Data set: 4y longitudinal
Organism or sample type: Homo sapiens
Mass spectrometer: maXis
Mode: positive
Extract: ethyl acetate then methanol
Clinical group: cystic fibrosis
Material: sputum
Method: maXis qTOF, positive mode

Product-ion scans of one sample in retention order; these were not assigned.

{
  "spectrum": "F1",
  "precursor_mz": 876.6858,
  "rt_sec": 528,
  "peak_list": {"184.0751": 1.000, "265.9574": 0.354, "520.5529": 0.335, "522.5892": 0.516, "540.2056": 0.379, "575.5695": 0.335, "628.7248": 0.342, "806.5660": 0.342, "816.6071": 0.435, "876.6915": 0.776}
}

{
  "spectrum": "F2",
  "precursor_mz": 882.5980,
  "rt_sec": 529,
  "peak_list": {"63.9086": 0.423, "184.0743": 0.782, "300.8875": 0.394, "519.3730": 0.394, "547.0035": 0.444, "563.8035": 0.458, "795.6083": 0.416, "796.6212": 0.380, "817.5685": 0.718, "882.5876": 1.000}
}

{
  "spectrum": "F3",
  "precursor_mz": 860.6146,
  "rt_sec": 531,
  "peak_list": {"184.0735": 1.000, "185.0832": 0.404, "262.2527": 0.834, "500.4895": 0.391, "518.4984": 0.768, "519.4986": 0.656, "520.5261": 0.430, "603.5316": 0.755, "725.5572": 0.470, "794.5905": 0.457}
}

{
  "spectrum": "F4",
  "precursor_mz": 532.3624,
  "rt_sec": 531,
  "peak_list": {"242.9168": 0.313, "263.1614": 0.330, "304.9019": 0.308, "329.2429": 0.357, "371.2663": 0.374, "371.2915": 0.368, "391.2053": 0.363, "397.2309": 1.000, "465.2223": 0.357, "532.3604": 0.583}
}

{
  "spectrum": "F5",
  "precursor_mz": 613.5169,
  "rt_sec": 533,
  "peak_list": {"123.0443": 0.149, "138.0554": 0.241, "174.9329": 0.146, "284.2967": 0.149, "329.2458": 1.000, "330.2445": 0.447, "331.2522": 0.166, "369.1700": 0.146, "427.2371": 0.203, "530.7509": 0.159}
}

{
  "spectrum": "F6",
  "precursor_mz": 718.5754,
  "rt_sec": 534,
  "peak_list": {"184.0743": 1.000, "185.0787": 0.087, "222.0981": 0.067, "226.9527": 0.083, "267.1052": 0.066, "339.2939": 0.085, "478.3532": 0.080, "575.5093": 0.087, "577.5262": 0.102, "718.5724": 0.062}
}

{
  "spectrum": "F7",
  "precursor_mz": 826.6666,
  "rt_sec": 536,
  "peak_list": {"146.9806": 0.070, "184.0742": 1.000, "222.0121": 0.067, "294.9414": 0.067, "709.5284": 0.064, "755.5419": 0.068, "823.6315": 0.086, "823.6451": 0.068, "824.6457": 0.139, "826.6709": 0.166}
}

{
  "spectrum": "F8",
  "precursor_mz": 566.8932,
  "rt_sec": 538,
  "peak_list": {"158.9639": 0.170, "159.9686": 0.233, "226.9510": 1.000, "227.9494": 0.166, "277.1841": 0.163, "293.0305": 0.219, "427.3276": 0.170, "435.1054": 0.166, "460.8100": 0.198, "495.2405": 0.198}
}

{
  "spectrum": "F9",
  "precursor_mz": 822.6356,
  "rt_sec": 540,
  "peak_list": {"146.9830": 0.152, "184.0742": 1.000, "363.3047": 0.103, "386.2729": 0.115, "720.6833": 0.103, "759.5227": 0.126, "760.5400": 0.142, "761.5681": 0.113, "820.5267": 0.110, "820.6129": 0.236}
}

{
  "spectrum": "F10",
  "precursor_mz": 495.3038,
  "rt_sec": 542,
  "peak_list": {"146.9830": 0.160, "158.9664": 0.438, "220.9373": 0.166, "332.8864": 0.151, "350.8980": 0.139, "353.1234": 0.172, "378.8846": 0.218, "382.0834": 0.154, "492.3129": 0.178, "495.3028": 1.000}
}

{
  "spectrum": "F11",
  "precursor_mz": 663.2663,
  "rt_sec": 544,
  "peak_list": {"256.0779": 0.193, "271.2192": 0.175, "335.1799": 0.175, "444.8822": 0.172, "565.2446": 0.538, "566.2508": 0.260, "567.2679": 0.181, "621.3171": 1.000, "622.3167": 0.550, "643.2989": 0.251}
}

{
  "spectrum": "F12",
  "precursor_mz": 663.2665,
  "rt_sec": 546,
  "peak_list": {"482.8734": 0.300, "509.2083": 0.295, "565.2681": 0.458, "621.3156": 1.000, "643.2936": 0.484, "643.3409": 0.337, "645.3207": 0.326, "647.4458": 0.305, "660.2762": 0.316, "661.2657": 0.511}
}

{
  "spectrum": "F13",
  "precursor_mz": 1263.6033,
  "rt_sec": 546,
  "peak_list": {"126.0851": 0.294, "621.5197": 0.271, "643.2954": 1.000, "644.2927": 0.978, "646.3099": 0.260, "740.5816": 0.260, "889.5747": 0.260, "964.5905": 0.322, "1148.3014": 0.271, "1179.5129": 0.277}
}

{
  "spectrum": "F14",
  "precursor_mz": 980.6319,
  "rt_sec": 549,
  "peak_list": {"104.1036": 0.096, "360.3378": 0.098, "416.1984": 0.103, "437.1836": 0.105, "592.8042": 0.123, "643.2984": 1.000, "644.2993": 0.208, "645.3661": 0.100, "768.4938": 0.096, "846.6432": 0.096}
}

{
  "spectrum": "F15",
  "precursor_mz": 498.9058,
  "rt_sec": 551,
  "peak_list": {"158.9637": 0.745, "160.9619": 0.309, "174.1100": 0.282, "217.1051": 0.346, "226.9492": 1.000, "298.9229": 0.292, "347.2985": 0.277, "353.2020": 0.282, "415.3421": 0.330, "455.2134": 0.319}
}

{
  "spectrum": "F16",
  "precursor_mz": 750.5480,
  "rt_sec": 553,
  "peak_list": {"109.0989": 0.124, "164.0085": 0.106, "184.0747": 1.000, "361.2761": 0.587, "362.2805": 0.110, "363.2849": 0.104, "389.3095": 0.145, "390.2788": 0.129, "392.2926": 0.111, "747.6200": 0.146}
}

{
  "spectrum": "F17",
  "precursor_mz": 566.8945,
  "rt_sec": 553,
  "peak_list": {"158.9669": 0.121, "226.9544": 1.000, "227.9537": 0.094, "257.0789": 0.101, "294.9454": 0.140, "362.9270": 0.147, "366.8754": 0.086, "430.9106": 0.088, "476.2705": 0.086, "565.3309": 0.121}
}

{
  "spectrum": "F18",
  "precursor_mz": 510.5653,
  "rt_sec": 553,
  "peak_list": {"110.1091": 0.235, "142.9389": 0.737, "144.9253": 0.220, "254.2897": 0.529, "255.2855": 0.200, "259.2886": 0.251, "282.3134": 0.384, "286.3124": 0.298, "363.2592": 0.235, "510.5612": 1.000}
}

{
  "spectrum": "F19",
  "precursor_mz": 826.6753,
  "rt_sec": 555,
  "peak_list": {"184.0749": 1.000, "185.0771": 0.081, "566.9314": 0.069, "637.3072": 0.081, "765.5946": 0.099, "822.6496": 0.069, "823.6426": 0.133, "824.6558": 0.111, "826.6680": 0.096, "826.6771": 0.082}
}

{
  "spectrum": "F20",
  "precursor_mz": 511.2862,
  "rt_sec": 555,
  "peak_list": {"142.9388": 1.000, "144.9379": 0.124, "198.9788": 0.124, "254.2864": 0.167, "255.2950": 0.174, "286.3170": 0.127, "304.9992": 0.137, "429.3377": 0.142, "492.5572": 0.194, "509.3181": 0.229}
}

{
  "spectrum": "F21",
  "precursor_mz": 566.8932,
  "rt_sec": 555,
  "peak_list": {"151.0498": 0.209, "158.9668": 0.639, "159.9711": 0.229, "226.9513": 1.000, "228.9558": 0.162, "322.8682": 0.225, "510.3280": 0.182, "564.3518": 0.314, "564.4937": 0.172, "565.2883": 0.202}
}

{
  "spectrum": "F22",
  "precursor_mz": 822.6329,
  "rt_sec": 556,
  "peak_list": {"184.0755": 1.000, "185.0798": 0.199, "226.9526": 0.211, "398.9084": 0.147, "439.1624": 0.130, "647.7953": 0.116, "684.2221": 0.112, "692.4930": 0.114, "818.8133": 0.120, "822.6363": 0.261}
}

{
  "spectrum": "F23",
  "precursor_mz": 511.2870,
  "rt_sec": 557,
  "peak_list": {"142.9390": 1.000, "146.9854": 0.212, "227.0518": 0.232, "247.9145": 0.247, "258.2865": 0.290, "282.3136": 0.212, "288.9227": 0.255, "312.8767": 0.212, "467.8129": 0.220, "492.5576": 0.347}
}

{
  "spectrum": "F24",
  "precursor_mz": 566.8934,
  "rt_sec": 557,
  "peak_list": {"107.9685": 0.192, "123.0774": 0.167, "158.9132": 0.156, "158.9639": 0.630, "226.9550": 1.000, "308.9044": 0.153, "322.8684": 0.169, "343.2750": 0.167, "432.8500": 0.164, "463.2270": 0.178}
}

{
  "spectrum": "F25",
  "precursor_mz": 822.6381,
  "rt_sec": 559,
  "peak_list": {"161.9735": 0.102, "184.0744": 1.000, "483.8360": 0.084, "502.8876": 0.093, "506.3882": 0.101, "760.5588": 0.138, "762.5854": 0.086, "820.5731": 0.105, "820.6315": 0.185, "822.6489": 0.090}
}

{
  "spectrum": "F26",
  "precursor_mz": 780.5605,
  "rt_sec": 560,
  "peak_list": {"164.0061": 0.403, "184.0746": 0.832, "186.0762": 0.357, "337.2722": 0.391, "361.2797": 0.525, "597.4907": 0.689, "598.4896": 0.462, "721.4787": 0.748, "734.5321": 0.550, "780.5646": 1.000}
}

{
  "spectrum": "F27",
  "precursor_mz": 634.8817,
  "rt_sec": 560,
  "peak_list": {"158.9646": 0.177, "200.9544": 0.164, "207.1003": 0.140, "226.9534": 1.000, "279.9877": 0.122, "295.1499": 0.146, "305.2216": 0.156, "343.2160": 0.130, "356.3922": 0.130, "461.1817": 0.120}
}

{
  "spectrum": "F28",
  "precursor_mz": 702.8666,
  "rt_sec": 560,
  "peak_list": {"155.1771": 0.055, "158.9626": 0.089, "184.0754": 1.000, "185.0782": 0.143, "226.9536": 0.357, "243.1340": 0.057, "335.2107": 0.050, "362.9310": 0.170, "390.8707": 0.063, "462.3065": 0.070}
}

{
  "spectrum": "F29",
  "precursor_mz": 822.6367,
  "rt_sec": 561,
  "peak_list": {"184.0750": 1.000, "185.0772": 0.191, "556.8346": 0.120, "693.2893": 0.114, "754.5795": 0.137, "761.5485": 0.173, "763.5459": 0.141, "819.6108": 0.133, "820.6219": 0.145, "822.6369": 0.241}
}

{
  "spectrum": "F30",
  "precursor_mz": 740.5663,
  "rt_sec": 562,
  "peak_list": {"118.9745": 0.201, "184.0733": 1.000, "381.2980": 0.298, "535.5117": 0.285, "537.5215": 0.214, "603.5223": 0.272, "681.4947": 0.298, "682.4880": 0.220, "682.5229": 0.294, "740.5632": 0.340}
}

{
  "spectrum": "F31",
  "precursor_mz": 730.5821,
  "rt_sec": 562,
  "peak_list": {"138.1326": 0.187, "146.9806": 0.159, "158.9610": 0.168, "180.0394": 0.182, "184.0756": 1.000, "307.3009": 0.201, "339.2958": 0.346, "392.2952": 0.262, "543.4855": 0.159, "589.5671": 0.179}
}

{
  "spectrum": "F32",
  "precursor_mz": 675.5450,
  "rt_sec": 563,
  "peak_list": {"124.9978": 0.060, "184.0744": 1.000, "185.0786": 0.103, "200.9502": 0.111, "296.8860": 0.062, "311.2664": 0.055, "321.1648": 0.054, "336.9276": 0.106, "540.5480": 0.054, "671.9244": 0.061}
}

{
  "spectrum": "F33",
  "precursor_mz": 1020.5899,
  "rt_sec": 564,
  "peak_list": {"174.9355": 0.126, "200.9544": 0.122, "360.1667": 0.136, "726.5831": 0.124, "790.5361": 0.148, "812.5893": 0.129, "884.6129": 1.000, "885.6146": 0.443, "886.6169": 0.178, "916.6071": 0.134}
}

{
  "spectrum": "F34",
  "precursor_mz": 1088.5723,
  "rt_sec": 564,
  "peak_list": {"158.9633": 0.373, "521.5569": 0.295, "682.8277": 0.264, "881.6148": 0.347, "884.6148": 1.000, "885.6018": 0.647, "886.6096": 0.301, "906.5892": 0.430, "952.5859": 0.290, "1042.5835": 0.363}
}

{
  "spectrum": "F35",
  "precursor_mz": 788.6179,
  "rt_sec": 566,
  "peak_list": {"158.9608": 0.082, "184.0743": 1.000, "185.0758": 0.144, "185.1029": 0.066, "369.1955": 0.058, "430.8994": 0.055, "605.5541": 0.170, "619.8140": 0.054, "698.5280": 0.057, "776.7585": 0.053}
}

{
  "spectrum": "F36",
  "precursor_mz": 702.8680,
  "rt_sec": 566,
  "peak_list": {"184.0750": 1.000, "185.0743": 0.125, "226.7730": 0.080, "226.9523": 0.421, "294.9426": 0.096, "339.2712": 0.067, "340.2899": 0.096, "362.9289": 0.150, "373.4037": 0.068, "430.9119": 0.152}
}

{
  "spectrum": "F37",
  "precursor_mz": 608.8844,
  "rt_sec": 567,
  "peak_list": {"135.0044": 0.285, "200.9534": 1.000, "226.9499": 0.456, "336.9328": 0.270, "352.1443": 0.254, "360.8923": 0.249, "440.4187": 0.259, "506.6032": 0.311, "563.4161": 0.249, "580.7809": 0.295}
}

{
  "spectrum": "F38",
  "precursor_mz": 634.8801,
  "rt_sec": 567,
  "peak_list": {"158.9648": 0.559, "161.0175": 0.131, "223.9050": 0.160, "225.1127": 0.136, "226.9531": 1.000, "227.9524": 0.177, "405.3282": 0.136, "502.5128": 0.179, "525.7787": 0.179, "581.2702": 0.150}
}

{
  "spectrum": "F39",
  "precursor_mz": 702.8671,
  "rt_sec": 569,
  "peak_list": {"184.0746": 1.000, "185.0797": 0.117, "222.1455": 0.106, "226.9527": 0.459, "294.9372": 0.175, "340.2984": 0.272, "362.9352": 0.163, "379.2256": 0.124, "697.5562": 0.104, "700.4238": 0.156}
}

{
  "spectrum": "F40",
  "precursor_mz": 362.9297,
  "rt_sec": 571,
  "peak_list": {"90.9769": 0.663, "146.9830": 0.468, "158.9650": 1.000, "188.1261": 0.457, "226.9553": 0.641, "233.0588": 0.489, "279.1258": 0.511, "282.8735": 0.543, "351.1740": 0.413, "361.2251": 0.478}
}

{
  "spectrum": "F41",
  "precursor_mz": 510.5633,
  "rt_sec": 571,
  "peak_list": {"158.9644": 0.114, "226.1501": 0.090, "255.2887": 0.089, "258.2897": 0.113, "264.2732": 0.090, "292.2100": 0.102, "396.3512": 0.081, "465.2380": 0.089, "493.5368": 0.111, "510.5640": 1.000}
}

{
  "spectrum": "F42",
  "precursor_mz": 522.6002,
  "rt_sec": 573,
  "peak_list": {"155.1102": 0.103, "197.0827": 0.078, "351.2150": 0.096, "390.4066": 0.075, "390.8488": 0.095, "409.2362": 0.076, "445.1719": 0.089, "456.3308": 0.073, "488.3466": 0.090, "522.6000": 1.000}
}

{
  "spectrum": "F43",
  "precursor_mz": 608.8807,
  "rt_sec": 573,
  "peak_list": {"146.9830": 0.247, "200.9547": 1.000, "235.0958": 0.287, "265.9712": 0.430, "270.9773": 0.243, "272.1246": 0.287, "404.9116": 0.247, "467.5074": 0.239, "543.8661": 0.227, "606.4332": 0.231}
}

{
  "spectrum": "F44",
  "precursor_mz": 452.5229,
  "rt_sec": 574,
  "peak_list": {"162.9425": 0.109, "173.0192": 0.120, "300.8878": 0.109, "322.8612": 0.120, "344.2011": 0.127, "385.1746": 0.135, "399.9410": 0.148, "421.1992": 0.109, "450.2589": 0.137, "452.5167": 1.000}
}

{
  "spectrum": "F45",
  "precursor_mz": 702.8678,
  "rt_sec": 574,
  "peak_list": {"155.1835": 0.143, "184.0751": 0.744, "185.0758": 0.256, "226.9532": 1.000, "279.9677": 0.121, "293.9579": 0.129, "305.1730": 0.129, "339.2914": 0.325, "362.9327": 0.319, "390.8589": 0.127}
}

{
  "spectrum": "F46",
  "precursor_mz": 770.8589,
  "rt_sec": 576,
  "peak_list": {"164.0093": 0.150, "184.0740": 1.000, "185.0788": 0.069, "226.9509": 0.225, "294.9383": 0.061, "362.9272": 0.101, "430.9178": 0.099, "711.5319": 0.074, "729.4757": 0.073, "768.5916": 0.132}
}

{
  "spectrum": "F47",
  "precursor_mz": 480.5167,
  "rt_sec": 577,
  "peak_list": {"140.9619": 0.123, "200.9544": 0.114, "211.0947": 0.121, "256.8907": 0.170, "264.2700": 0.135, "270.3219": 0.116, "293.1770": 0.149, "371.9091": 0.107, "437.8080": 0.112, "480.5189": 1.000}
}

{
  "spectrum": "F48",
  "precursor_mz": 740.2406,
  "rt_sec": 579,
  "peak_list": {"184.0721": 0.246, "339.2858": 0.097, "683.5112": 0.128, "699.2158": 1.000, "700.2179": 0.349, "701.2122": 0.471, "702.2111": 0.257, "703.2078": 0.083, "717.2234": 0.080, "738.5598": 0.269}
}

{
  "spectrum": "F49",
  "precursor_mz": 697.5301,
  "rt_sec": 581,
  "peak_list": {"141.1262": 0.367, "164.0087": 0.548, "226.9492": 0.724, "288.9261": 0.378, "337.2824": 0.500, "354.9171": 0.404, "514.4575": 0.840, "638.4571": 1.000, "639.4606": 0.495, "697.5307": 0.915}
}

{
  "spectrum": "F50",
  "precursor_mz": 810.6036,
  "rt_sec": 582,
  "peak_list": {"146.9814": 0.192, "150.1340": 0.192, "184.0756": 1.000, "208.0000": 0.501, "336.9277": 0.239, "401.9376": 0.252, "627.5345": 0.205, "628.5522": 0.165, "751.5344": 0.203, "810.6062": 0.518}
}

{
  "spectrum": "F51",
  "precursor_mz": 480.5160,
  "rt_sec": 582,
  "peak_list": {"109.0985": 0.108, "140.9584": 0.200, "153.0499": 0.098, "208.9457": 0.114, "217.1021": 0.102, "227.9554": 0.100, "256.2595": 0.102, "268.1079": 0.096, "440.8615": 0.098, "480.5189": 1.000}
}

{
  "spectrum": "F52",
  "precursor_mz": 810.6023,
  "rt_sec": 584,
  "peak_list": {"183.0918": 0.309, "184.0748": 1.000, "207.9970": 0.920, "208.9994": 0.309, "265.9670": 0.300, "336.9381": 0.282, "627.5424": 0.523, "628.5179": 0.273, "751.5333": 0.318, "810.6002": 0.700}
}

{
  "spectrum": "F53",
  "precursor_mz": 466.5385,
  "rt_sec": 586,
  "peak_list": {"129.9865": 0.070, "222.1752": 0.026, "240.9171": 0.027, "242.2890": 0.024, "243.9291": 0.030, "329.2399": 0.030, "330.1686": 0.027, "331.2653": 0.027, "464.2641": 0.029, "466.5383": 1.000}
}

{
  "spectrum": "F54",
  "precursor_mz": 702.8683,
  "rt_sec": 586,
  "peak_list": {"184.0753": 0.521, "226.9527": 1.000, "294.9412": 0.186, "337.2773": 0.809, "338.2806": 0.171, "339.2918": 0.590, "340.2901": 0.195, "362.9344": 0.221, "364.2585": 0.219, "562.5283": 0.162}
}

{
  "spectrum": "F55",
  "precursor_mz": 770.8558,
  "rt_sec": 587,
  "peak_list": {"158.9626": 0.078, "164.0093": 0.182, "184.0742": 1.000, "185.0855": 0.085, "226.9515": 0.235, "294.9404": 0.085, "362.9278": 0.085, "430.9182": 0.089, "430.9235": 0.098, "768.5874": 0.087}
}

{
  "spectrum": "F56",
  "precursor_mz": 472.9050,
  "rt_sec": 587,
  "peak_list": {"125.0214": 0.610, "135.0021": 0.690, "200.9535": 1.000, "201.1520": 0.490, "219.1391": 0.530, "294.9414": 0.500, "306.2517": 0.480, "339.1612": 0.590, "403.3033": 0.530, "471.3616": 0.690}
}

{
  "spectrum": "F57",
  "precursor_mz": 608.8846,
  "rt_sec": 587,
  "peak_list": {"158.9734": 0.188, "200.9530": 1.000, "223.0690": 0.200, "226.9477": 0.173, "270.9872": 0.170, "330.9248": 0.212, "336.9215": 0.158, "336.9510": 0.278, "341.2536": 0.176, "605.4173": 0.209}
}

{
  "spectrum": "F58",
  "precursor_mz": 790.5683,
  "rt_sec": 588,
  "peak_list": {"184.0744": 1.000, "226.9531": 0.118, "243.9446": 0.112, "447.9030": 0.134, "603.5369": 0.154, "605.5505": 0.319, "606.5590": 0.301, "731.4937": 0.128, "788.6205": 0.141, "790.5582": 0.132}
}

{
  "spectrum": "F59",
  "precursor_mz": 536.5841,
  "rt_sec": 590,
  "peak_list": {"129.9867": 0.241, "175.9557": 0.128, "209.0841": 0.154, "226.9548": 0.279, "267.2613": 0.149, "280.2675": 0.119, "333.3186": 0.130, "414.8475": 0.136, "495.2494": 0.130, "536.5787": 1.000}
}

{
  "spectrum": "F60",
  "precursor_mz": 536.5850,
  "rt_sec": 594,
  "peak_list": {"102.0889": 0.089, "129.9877": 0.145, "197.9778": 0.112, "220.9340": 0.084, "226.9598": 0.106, "270.3112": 0.123, "270.3332": 0.094, "291.1529": 0.086, "299.8871": 0.105, "536.5793": 1.000}
}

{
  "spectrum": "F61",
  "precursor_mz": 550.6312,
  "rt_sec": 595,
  "peak_list": {"208.9517": 0.124, "224.9217": 0.157, "226.9559": 0.172, "230.9279": 0.218, "240.9202": 0.137, "314.9748": 0.139, "491.0508": 0.149, "492.5558": 0.149, "519.3413": 0.144, "550.6314": 1.000}
}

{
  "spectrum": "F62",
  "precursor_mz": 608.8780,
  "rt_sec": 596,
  "peak_list": {"135.0032": 0.196, "200.9526": 1.000, "201.9544": 0.189, "232.0633": 0.196, "267.0174": 0.231, "294.9448": 0.210, "309.3173": 0.278, "336.9212": 0.238, "369.2006": 0.196, "470.3604": 0.192}
}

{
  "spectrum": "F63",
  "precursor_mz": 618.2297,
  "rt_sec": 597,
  "peak_list": {"128.9550": 0.909, "164.9173": 0.803, "226.9529": 1.000, "239.9697": 0.849, "300.9116": 0.788, "302.2042": 0.924, "340.8971": 0.970, "412.1966": 0.939, "485.8298": 0.803, "516.4788": 0.773}
}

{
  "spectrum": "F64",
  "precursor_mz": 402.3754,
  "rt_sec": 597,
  "peak_list": {"107.0863": 0.206, "129.9867": 0.252, "130.9880": 0.216, "132.0824": 0.296, "150.0921": 1.000, "151.0964": 0.216, "201.9968": 0.186, "283.2657": 0.173, "362.9141": 0.279, "402.3768": 0.508}
}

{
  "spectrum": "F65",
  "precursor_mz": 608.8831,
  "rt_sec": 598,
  "peak_list": {"116.0534": 0.169, "135.0078": 0.169, "158.9668": 0.183, "200.9558": 1.000, "226.9570": 0.374, "270.9857": 0.216, "299.3015": 0.164, "336.9259": 0.221, "357.9117": 0.180, "497.8447": 0.205}
}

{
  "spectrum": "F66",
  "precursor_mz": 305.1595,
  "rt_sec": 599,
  "peak_list": {"91.0530": 0.316, "153.0647": 0.035, "194.0935": 0.327, "212.2470": 0.304, "262.1486": 0.386, "277.1642": 0.263, "285.8760": 0.345, "305.1553": 1.000}
}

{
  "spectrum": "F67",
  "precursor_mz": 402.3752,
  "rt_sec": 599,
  "peak_list": {"129.9870": 0.412, "132.0802": 0.179, "133.0942": 0.183, "135.0831": 0.153, "150.0916": 1.000, "151.1085": 0.216, "184.0754": 0.183, "220.9044": 0.173, "283.2750": 0.213, "400.3869": 0.159}
}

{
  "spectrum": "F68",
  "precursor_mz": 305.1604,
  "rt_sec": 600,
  "peak_list": {"91.0542": 0.475, "92.0623": 0.415, "209.2021": 0.288, "212.2455": 0.373, "213.2457": 0.466, "247.1224": 0.517, "290.1757": 0.119, "305.1637": 1.000}
}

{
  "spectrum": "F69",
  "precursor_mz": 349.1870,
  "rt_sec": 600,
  "peak_list": {"184.0754": 0.305, "234.9921": 0.266, "293.1293": 0.220, "322.1393": 0.203, "336.1551": 0.220, "349.1884": 1.000}
}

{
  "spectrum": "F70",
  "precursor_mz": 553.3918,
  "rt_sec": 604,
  "peak_list": {"158.9670": 0.464, "200.9555": 0.217, "216.9200": 0.217, "313.1839": 0.708, "445.2559": 0.236, "464.5257": 0.229, "550.6312": 1.000, "551.6305": 0.906, "551.7977": 0.225, "553.3945": 0.296}
}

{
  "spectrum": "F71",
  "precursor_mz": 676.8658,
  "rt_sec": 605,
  "peak_list": {"158.9633": 0.279, "184.0718": 0.936, "200.9543": 1.000, "226.9538": 0.507, "265.9615": 0.429, "270.9781": 0.365, "313.2746": 0.575, "333.9548": 0.283, "335.1815": 0.274, "336.9286": 0.708}
}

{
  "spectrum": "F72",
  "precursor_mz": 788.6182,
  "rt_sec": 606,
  "peak_list": {"122.1013": 0.086, "184.0740": 1.000, "226.9559": 0.148, "242.9230": 0.104, "294.9396": 0.104, "352.2787": 0.110, "605.5483": 0.179, "606.5514": 0.089, "733.5139": 0.111, "788.6246": 0.231}
}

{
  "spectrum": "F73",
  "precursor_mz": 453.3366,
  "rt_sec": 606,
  "peak_list": {"164.9429": 0.138, "178.1324": 0.184, "183.0615": 0.223, "187.0363": 1.000, "188.0407": 0.203, "191.0280": 0.180, "240.9202": 0.134, "320.1349": 0.167, "385.3035": 0.161, "414.2761": 0.131}
}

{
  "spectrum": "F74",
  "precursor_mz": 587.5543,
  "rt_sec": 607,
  "peak_list": {"119.0093": 0.209, "123.1172": 0.235, "158.9657": 0.199, "177.0477": 0.202, "219.9205": 0.220, "244.9760": 0.412, "412.8312": 0.311, "584.3644": 0.209, "585.3799": 0.307, "587.5471": 1.000}
}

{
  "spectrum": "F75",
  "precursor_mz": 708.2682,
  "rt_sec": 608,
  "peak_list": {"184.0818": 0.278, "185.0758": 0.226, "186.0789": 0.214, "226.9545": 0.464, "296.9957": 0.234, "435.1428": 0.222, "667.2429": 1.000, "668.2446": 0.335, "669.2498": 0.524, "670.2545": 0.226}
}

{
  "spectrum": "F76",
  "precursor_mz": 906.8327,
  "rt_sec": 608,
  "peak_list": {"158.9635": 0.406, "186.0762": 0.290, "226.9573": 0.551, "362.9296": 0.607, "430.9147": 1.000, "498.9041": 0.668, "602.3250": 0.341, "627.5327": 0.327, "766.5880": 0.294, "768.6108": 0.406}
}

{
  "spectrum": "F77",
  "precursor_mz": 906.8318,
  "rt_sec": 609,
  "peak_list": {"226.9512": 1.000, "362.9279": 0.323, "430.9179": 0.447, "498.9107": 0.345, "692.8021": 0.447, "720.5872": 0.289, "760.7919": 0.264, "768.5856": 0.285, "769.5823": 0.302, "841.0470": 0.294}
}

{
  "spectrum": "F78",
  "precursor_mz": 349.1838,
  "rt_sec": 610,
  "peak_list": {"95.0867": 0.226, "158.9633": 0.316, "164.9326": 0.179, "241.1519": 0.189, "282.8790": 0.080, "346.9314": 0.090, "349.1859": 1.000}
}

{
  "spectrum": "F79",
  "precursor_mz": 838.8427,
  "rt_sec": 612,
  "peak_list": {"226.9537": 0.667, "362.9259": 0.562, "363.9271": 0.172, "430.9181": 1.000, "476.8658": 0.192, "498.9097": 0.264, "703.4621": 0.236, "768.6001": 0.218, "770.5183": 0.197, "836.6262": 0.172}
}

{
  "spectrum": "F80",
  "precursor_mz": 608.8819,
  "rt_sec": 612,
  "peak_list": {"132.9909": 0.160, "135.0042": 0.292, "151.1501": 0.229, "158.9611": 0.157, "200.9536": 1.000, "226.9508": 0.332, "265.9682": 0.203, "270.9797": 0.274, "336.9338": 0.426, "434.8896": 0.160}
}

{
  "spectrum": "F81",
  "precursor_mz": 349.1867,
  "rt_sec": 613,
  "peak_list": {"124.9969": 0.320, "229.0475": 0.243, "262.2550": 0.302, "293.1531": 0.367, "347.1724": 0.136, "349.1856": 1.000}
}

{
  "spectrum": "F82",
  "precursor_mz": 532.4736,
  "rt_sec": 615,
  "peak_list": {"150.1291": 0.087, "174.0181": 0.094, "192.9196": 0.116, "195.0957": 0.094, "200.9685": 0.087, "329.2543": 0.106, "370.8813": 0.092, "461.8273": 0.092, "500.2445": 0.103, "532.4753": 1.000}
}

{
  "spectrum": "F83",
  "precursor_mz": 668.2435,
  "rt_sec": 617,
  "peak_list": {"226.9515": 1.000, "270.9800": 0.445, "362.9282": 0.609, "396.8823": 0.500, "414.8394": 0.406, "461.9343": 0.500, "465.9294": 0.414, "508.8634": 0.445, "532.4671": 0.414, "538.9897": 0.461}
}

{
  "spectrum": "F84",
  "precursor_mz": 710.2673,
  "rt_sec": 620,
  "peak_list": {"437.1877": 0.076, "667.2425": 1.000, "667.3306": 0.062, "667.7455": 0.083, "668.2466": 0.478, "669.2399": 0.628, "670.2450": 0.148, "671.2336": 0.060, "708.2610": 0.068, "710.2753": 0.088}
}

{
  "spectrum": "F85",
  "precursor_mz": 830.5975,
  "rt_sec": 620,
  "peak_list": {"150.1279": 1.000, "151.1290": 0.156, "184.0741": 0.116, "226.9567": 0.140, "293.1497": 0.082, "336.9409": 0.088, "352.9055": 0.120, "404.9316": 0.101, "618.7987": 0.079, "626.2919": 0.082}
}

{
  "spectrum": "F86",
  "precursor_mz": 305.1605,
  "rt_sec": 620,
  "peak_list": {"171.1083": 0.274, "212.2413": 0.515, "213.2457": 0.224, "305.1584": 1.000}
}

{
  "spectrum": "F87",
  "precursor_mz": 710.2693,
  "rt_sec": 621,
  "peak_list": {"158.9633": 0.158, "226.9469": 0.140, "242.9368": 0.102, "440.1514": 0.101, "667.2393": 1.000, "667.3409": 0.109, "668.2463": 0.394, "669.2389": 0.551, "670.2477": 0.228, "708.2673": 0.124}
}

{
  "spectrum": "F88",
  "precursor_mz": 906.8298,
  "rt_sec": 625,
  "peak_list": {"226.9520": 0.661, "265.9591": 0.343, "362.9327": 0.555, "430.9174": 1.000, "498.9034": 0.643, "595.8609": 0.245, "650.8381": 0.255, "766.6082": 0.409, "772.5266": 0.259, "777.6740": 0.241}
}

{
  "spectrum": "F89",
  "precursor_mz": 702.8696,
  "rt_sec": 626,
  "peak_list": {"158.9664": 0.095, "184.0751": 0.391, "226.9536": 1.000, "294.9362": 0.088, "339.2892": 0.203, "340.2916": 0.109, "362.9257": 0.230, "364.2650": 0.122, "430.9119": 0.088, "560.5240": 0.073}
}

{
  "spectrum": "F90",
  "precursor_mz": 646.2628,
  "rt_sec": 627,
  "peak_list": {"216.9292": 0.386, "226.9494": 0.319, "239.9574": 0.319, "325.9080": 0.337, "330.8942": 0.393, "339.1942": 0.344, "375.9346": 0.331, "448.8411": 0.337, "643.4262": 0.350, "646.2610": 1.000}
}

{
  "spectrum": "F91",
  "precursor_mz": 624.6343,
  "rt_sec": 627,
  "peak_list": {"158.9672": 0.278, "193.2100": 0.205, "226.9597": 0.573, "311.2983": 0.222, "340.3579": 0.276, "341.3823": 0.305, "369.2044": 0.170, "540.0253": 0.214, "622.0369": 0.241, "624.6387": 1.000}
}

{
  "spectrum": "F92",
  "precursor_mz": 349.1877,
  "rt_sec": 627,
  "peak_list": {"125.0014": 0.302, "163.0823": 0.404, "164.9403": 0.051, "268.3035": 0.368, "279.1059": 0.250, "336.1734": 0.294, "349.1841": 1.000}
}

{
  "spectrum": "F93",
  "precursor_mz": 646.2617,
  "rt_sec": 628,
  "peak_list": {"134.9998": 0.479, "200.9540": 0.453, "226.9494": 1.000, "227.9523": 0.436, "234.0290": 0.504, "241.0098": 0.521, "242.9323": 0.607, "284.2726": 0.470, "380.8900": 0.521, "398.8809": 0.752}
}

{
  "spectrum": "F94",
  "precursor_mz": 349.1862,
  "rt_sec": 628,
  "peak_list": {"96.0927": 0.242, "142.9550": 0.285, "166.0874": 0.290, "170.9703": 0.300, "184.0700": 0.242, "193.0827": 0.222, "226.0364": 0.217, "262.2485": 0.179, "347.1650": 0.184, "349.1816": 1.000}
}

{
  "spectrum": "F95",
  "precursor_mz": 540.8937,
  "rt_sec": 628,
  "peak_list": {"116.0534": 0.175, "132.9680": 0.199, "135.0045": 0.265, "158.9709": 0.181, "200.9536": 1.000, "226.9494": 0.199, "237.1571": 0.173, "501.3000": 0.193, "537.5886": 0.226, "538.5859": 0.286}
}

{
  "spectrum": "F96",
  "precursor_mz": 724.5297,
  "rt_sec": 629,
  "peak_list": {"135.1131": 0.300, "164.0118": 1.000, "226.9538": 0.486, "337.2697": 0.576, "339.2911": 0.562, "441.2412": 0.362, "681.4805": 0.624, "682.4911": 0.405, "685.4367": 0.628, "724.5191": 0.562}
}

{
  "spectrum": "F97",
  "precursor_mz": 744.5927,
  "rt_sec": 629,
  "peak_list": {"135.0021": 0.132, "183.0890": 0.192, "184.0744": 1.000, "200.9517": 0.231, "226.9540": 0.204, "336.9283": 0.135, "404.9192": 0.144, "605.5506": 0.174, "606.5502": 0.119, "744.6024": 0.157}
}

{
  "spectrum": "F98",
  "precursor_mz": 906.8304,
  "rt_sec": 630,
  "peak_list": {"226.9540": 0.370, "277.1476": 0.206, "362.9348": 0.272, "378.9040": 0.193, "430.9163": 1.000, "498.9062": 0.342, "634.8749": 0.196, "647.5650": 0.212, "750.8532": 0.193, "839.6796": 0.193}
}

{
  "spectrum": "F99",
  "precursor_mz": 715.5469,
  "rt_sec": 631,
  "peak_list": {"135.0044": 0.326, "158.9622": 0.308, "200.9629": 0.205, "216.9321": 0.299, "226.9554": 0.360, "394.9142": 0.190, "490.8512": 0.193, "546.8406": 0.190, "647.5683": 1.000, "648.5684": 0.698}
}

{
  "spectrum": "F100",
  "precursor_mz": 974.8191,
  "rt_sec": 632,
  "peak_list": {"135.0114": 0.303, "226.9513": 1.000, "413.1588": 0.314, "430.9160": 0.708, "566.8826": 0.548, "702.8670": 0.431, "769.5811": 0.277, "813.2645": 0.367, "851.8630": 0.292, "881.6975": 0.292}
}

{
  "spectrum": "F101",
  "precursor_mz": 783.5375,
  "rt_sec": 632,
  "peak_list": {"122.0969": 0.172, "146.9848": 0.177, "149.1285": 0.177, "164.0087": 0.169, "226.9555": 0.438, "419.0005": 0.172, "577.4953": 0.167, "647.5599": 1.000, "648.5643": 0.427, "781.5664": 0.212}
}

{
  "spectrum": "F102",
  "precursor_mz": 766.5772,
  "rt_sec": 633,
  "peak_list": {"135.0012": 0.412, "158.9655": 0.323, "164.0083": 0.412, "184.0725": 0.550, "226.9534": 1.000, "293.2894": 0.315, "362.9264": 0.529, "707.5029": 0.378, "709.5002": 0.290, "766.5795": 0.487}
}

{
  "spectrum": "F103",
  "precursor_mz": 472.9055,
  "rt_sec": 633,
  "peak_list": {"129.9878": 0.353, "134.0142": 0.329, "135.0053": 0.365, "136.0076": 0.617, "158.9686": 0.461, "183.1423": 0.329, "200.9533": 1.000, "268.9363": 0.317, "309.1703": 0.293, "369.0744": 0.323}
}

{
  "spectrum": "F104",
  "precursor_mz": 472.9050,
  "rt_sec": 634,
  "peak_list": {"132.9874": 0.215, "135.0020": 0.358, "136.1120": 0.223, "153.9795": 0.223, "200.9536": 1.000, "226.9522": 0.476, "265.9561": 0.358, "362.9254": 0.219, "471.2796": 0.253, "471.3341": 0.264}
}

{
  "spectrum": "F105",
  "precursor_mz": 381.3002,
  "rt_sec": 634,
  "peak_list": {"106.9535": 1.000, "148.9973": 0.400, "171.0614": 0.433, "181.0475": 0.442, "227.1778": 0.450, "253.1404": 0.358, "273.2222": 0.500, "309.1633": 0.408, "326.1703": 0.458, "379.1635": 0.492}
}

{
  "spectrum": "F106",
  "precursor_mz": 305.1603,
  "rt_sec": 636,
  "peak_list": {"91.0530": 0.123, "161.0983": 0.324, "212.2340": 1.000, "213.2399": 0.351, "226.2219": 0.053, "303.1841": 0.351, "305.1620": 0.658}
}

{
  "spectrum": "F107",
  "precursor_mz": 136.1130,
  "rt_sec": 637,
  "peak_list": {"91.0563": 0.102, "106.0657": 0.476, "117.0568": 0.105, "118.0689": 0.122, "120.0809": 0.559, "121.0879": 1.000, "122.0905": 0.185, "123.1017": 0.103, "134.0967": 0.436, "136.1141": 0.510}
}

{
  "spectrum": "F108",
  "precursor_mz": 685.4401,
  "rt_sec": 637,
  "peak_list": {"150.1285": 0.250, "252.1250": 0.226, "333.2750": 0.250, "352.3583": 0.327, "393.1996": 0.258, "537.8122": 0.246, "549.3472": 0.238, "615.3430": 0.254, "683.5009": 0.230, "685.4434": 1.000}
}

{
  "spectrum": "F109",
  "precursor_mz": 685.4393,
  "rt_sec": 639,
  "peak_list": {"179.0687": 0.150, "226.9567": 0.305, "293.1770": 0.146, "317.2181": 0.153, "362.9343": 0.139, "365.1810": 0.128, "485.3650": 0.150, "683.4374": 0.159, "683.5560": 0.206, "685.4403": 1.000}
}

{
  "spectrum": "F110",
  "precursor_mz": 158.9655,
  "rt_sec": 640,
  "peak_list": {"104.0467": 0.273, "117.0590": 0.245, "144.0851": 0.518, "145.0793": 0.381, "146.0848": 1.000, "157.0895": 0.331}
}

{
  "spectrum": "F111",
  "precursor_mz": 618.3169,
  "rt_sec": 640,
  "peak_list": {"158.9633": 0.127, "315.0683": 0.230, "333.0670": 0.254, "334.0812": 0.158, "335.0661": 0.223, "521.2281": 1.000, "522.2271": 0.497, "523.2247": 0.631, "524.2285": 0.189, "578.2847": 0.182}
}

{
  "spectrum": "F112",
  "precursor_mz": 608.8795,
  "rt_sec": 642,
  "peak_list": {"129.9930": 0.191, "200.9534": 1.000, "201.9657": 0.212, "226.9541": 0.391, "231.0911": 0.194, "266.9718": 0.188, "283.2646": 0.173, "301.2224": 0.179, "336.9283": 0.179, "606.4250": 0.188}
}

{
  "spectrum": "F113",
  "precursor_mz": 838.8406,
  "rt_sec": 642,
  "peak_list": {"158.9651": 0.171, "226.9525": 0.516, "294.9414": 0.390, "362.9285": 1.000, "430.9182": 0.606, "431.9259": 0.180, "557.8696": 0.136, "647.5804": 0.202, "767.5834": 0.138, "836.6330": 0.175}
}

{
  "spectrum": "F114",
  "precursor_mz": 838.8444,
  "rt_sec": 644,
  "peak_list": {"158.9645": 0.137, "160.9695": 0.141, "226.9544": 1.000, "294.9386": 0.443, "362.9323": 0.773, "362.9709": 0.238, "430.9195": 0.927, "431.9142": 0.160, "498.9067": 0.264, "766.5858": 0.210}
}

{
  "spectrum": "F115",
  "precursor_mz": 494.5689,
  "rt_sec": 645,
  "peak_list": {"119.0918": 0.113, "158.9684": 0.199, "188.0524": 0.117, "231.0579": 0.149, "270.3186": 0.221, "285.2807": 0.122, "360.3367": 0.115, "389.1689": 0.158, "492.3129": 0.153, "494.5685": 1.000}
}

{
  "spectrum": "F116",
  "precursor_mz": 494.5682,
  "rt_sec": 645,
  "peak_list": {"120.9691": 0.149, "129.9854": 0.110, "237.1080": 0.096, "240.9233": 0.147, "242.2906": 0.112, "243.2985": 0.127, "321.1969": 0.099, "387.9370": 0.136, "492.1937": 0.112, "494.5668": 1.000}
}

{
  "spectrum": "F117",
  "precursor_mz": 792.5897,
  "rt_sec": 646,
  "peak_list": {"104.1097": 0.153, "184.0756": 1.000, "226.9524": 0.323, "399.3244": 0.188, "447.9940": 0.158, "606.5966": 0.153, "610.5905": 0.161, "734.5161": 0.243, "789.5881": 0.197, "792.5923": 0.249}
}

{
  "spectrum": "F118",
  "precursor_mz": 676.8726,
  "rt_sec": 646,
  "peak_list": {"106.9556": 0.383, "134.9998": 0.265, "184.0723": 0.306, "200.9531": 1.000, "226.9508": 0.521, "237.1448": 0.235, "265.9654": 0.428, "270.9798": 0.408, "336.9306": 0.643, "338.9303": 0.255}
}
